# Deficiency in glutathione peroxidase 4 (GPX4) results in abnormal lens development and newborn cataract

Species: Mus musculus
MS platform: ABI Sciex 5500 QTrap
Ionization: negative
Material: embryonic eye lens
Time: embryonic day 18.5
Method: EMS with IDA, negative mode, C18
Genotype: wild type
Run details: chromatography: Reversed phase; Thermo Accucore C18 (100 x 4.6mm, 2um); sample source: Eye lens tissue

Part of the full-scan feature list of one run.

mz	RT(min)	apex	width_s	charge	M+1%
748.7	12.28	1.5e7	2	-	-
716.6	12.29	4.4e7	4	-	-
717.6	12.30	3.5e7	7	-	-
367.5	12.32	1.4e7	4	-	-
299.2	12.34	1.5e7	3	-	-
776.6	12.35	1.0e7	12	1	71
774.5	12.36	1.8e7	3	-	-
716.6	12.38	4.6e7	4	-	-
700.6	12.38	2.8e7	3	-	-
750.5	12.39	2.7e7	4	-	-
793.6	12.41	5.0e6	4	-	-
726.6	12.46	5.6e7	6	1	50
751.6	12.46	1.6e7	12	-	-
255.3	12.46	1.5e7	4	-	-
776.6	12.46	1.0e7	12	-	-
646.7	12.49	1.4e7	4	-	-
701.6	12.50	1.7e7	7	-	-
239.1	12.50	8.5e6	5	-	-
767.6	12.51	9.0e6	4	-	-
727.6	12.53	4.6e7	3	-	-
743.5	12.53	2.0e7	9	-	-
776.4	12.55	1.1e7	5	-	-
752.7	12.55	4.5e6	5	-	-
745.6	12.58	2.2e7	13	-	-
750.6	12.60	2.2e7	6	-	-
700.6	12.61	3.1e7	12	1	61
718.5	12.64	2.0e7	7	-	-
746.8	12.64	1.4e7	7	-	-
746.7	12.78	1.0e7	8	-	-
742.7	12.79	1.2e7	6	-	-
700.6	12.81	2.6e7	4	-	-
771.6	12.84	1.1e7	6	-	-
728.7	12.84	1.0e7	4	-	-
718.5	12.86	2.8e7	8	-	-
726.5	12.95	1.4e7	5	-	-
728.6	13.01	1.6e7	4	-	-
229.2	13.05	7.0e6	7	-	-
744.6	13.09	8.4e7	15	1	51
742.7	13.09	1.4e7	9	-	-
719.6	13.11	2.6e7	8	-	-
